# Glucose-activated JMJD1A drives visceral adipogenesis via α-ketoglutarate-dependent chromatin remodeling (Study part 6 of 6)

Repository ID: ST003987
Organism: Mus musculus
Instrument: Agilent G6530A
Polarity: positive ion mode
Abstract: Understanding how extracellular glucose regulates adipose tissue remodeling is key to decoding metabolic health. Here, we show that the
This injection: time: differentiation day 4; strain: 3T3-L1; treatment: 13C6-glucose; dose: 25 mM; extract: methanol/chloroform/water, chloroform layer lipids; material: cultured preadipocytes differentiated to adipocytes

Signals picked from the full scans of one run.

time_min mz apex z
3.45 187.130 4.8e2 -
3.45 269.212 3.6e2 -
3.45 163.134 2.9e2 -
3.46 173.151 5.1e2 -
3.46 123.054 3.3e2 -
3.46 122.096 2.9e2 -
3.47 127.081 3.2e2 -
3.48 436.340 3.8e2 -
3.48 280.163 3.5e2 -
3.49 172.146 6.6e2 -
3.51 187.129 4.7e2 -
3.52 223.065 6.4e2 -
3.52 148.100 2.8e2 -
3.53 130.089 4.2e2 -
3.53 205.141 2.8e2 -
3.55 225.131 7.0e2 -
3.55 237.182 5.5e2 -
3.55 125.071 2.7e2 -
3.58 329.004 8.0e2 -
3.59 327.009 5.5e2 -
3.59 101.060 3.2e2 -
3.59 449.344 3.2e2 1
3.60 407.302 3.0e2 -
3.61 327.007 6.6e2 -
3.61 119.090 5.6e2 -
3.61 365.358 5.2e2 -
3.61 639.291 4.4e2 1
3.61 331.002 3.2e2 -
3.62 163.136 3.8e2 -
3.62 223.061 3.7e2 -
3.62 113.131 3.4e2 -
3.65 252.187 7.8e2 -
3.65 225.133 6.4e2 -
3.65 269.215 4.9e2 -
3.65 147.070 2.8e2 -
3.66 183.088 4.7e2 -
3.67 185.119 3.2e2 -
3.67 205.065 2.9e2 -
3.69 284.295 2.9e2 -
3.71 249.203 3.4e2 -
3.71 392.290 2.8e2 -
3.73 133.086 3.0e2 -
3.74 163.132 2.9e2 -
3.76 252.189 7.1e2 -
3.76 101.063 3.3e2 -
3.76 123.052 3.0e2 -
3.76 387.277 2.9e2 -
3.77 239.148 3.1e2 -
3.78 225.129 5.3e2 -
3.78 225.094 3.4e2 -
3.79 252.186 7.2e2 -
3.79 227.200 4.9e2 -
3.80 366.372 4.8e2 -
3.80 854.057 3.7e2 -
3.81 172.149 8.2e2 -
3.81 225.134 4.9e2 -
3.81 436.337 3.3e2 -
3.81 241.213 2.9e2 -
3.82 249.171 4.6e2 -
3.82 183.089 4.1e2 -
3.82 205.064 2.9e2 -
3.84 109.100 4.6e2 -
3.84 122.097 3.4e2 -
3.86 226.198 2.9e2 -
3.87 187.133 3.2e2 -
3.87 127.110 2.9e2 -
3.88 219.180 2.9e2 -
3.88 393.279 2.9e2 -
3.89 225.090 3.3e2 -
3.91 149.059 8.3e2 -
3.91 141.114 2.7e2 -
3.92 148.099 2.8e2 -
3.93 187.129 5.6e2 -
3.93 139.120 2.8e2 -
3.95 225.129 5.4e2 -
3.95 255.232 3.8e2 -
3.97 239.152 2.8e2 -
3.97 114.094 2.7e2 -
3.98 223.064 3.1e2 -
3.98 168.123 3.0e2 -
3.98 249.166 2.8e2 -
3.99 109.103 3.3e2 -
4.01 312.325 5.9e2 -
4.01 130.051 3.5e2 -
4.01 219.175 2.8e2 -
4.02 252.186 8.0e2 -
4.03 119.090 5.8e2 -
4.03 414.301 5.7e2 -
4.03 134.080 3.1e2 -
4.04 163.133 2.8e2 -
4.08 252.190 6.9e2 -
4.08 109.075 4.6e2 -
4.08 109.099 3.4e2 -
4.08 387.274 2.8e2 -
4.10 144.105 3.0e2 -
4.11 225.131 6.2e2 -
4.11 296.242 5.5e2 -
4.11 460.265 4.5e2 -
4.11 112.076 4.1e2 -
4.11 127.085 3.9e2 -
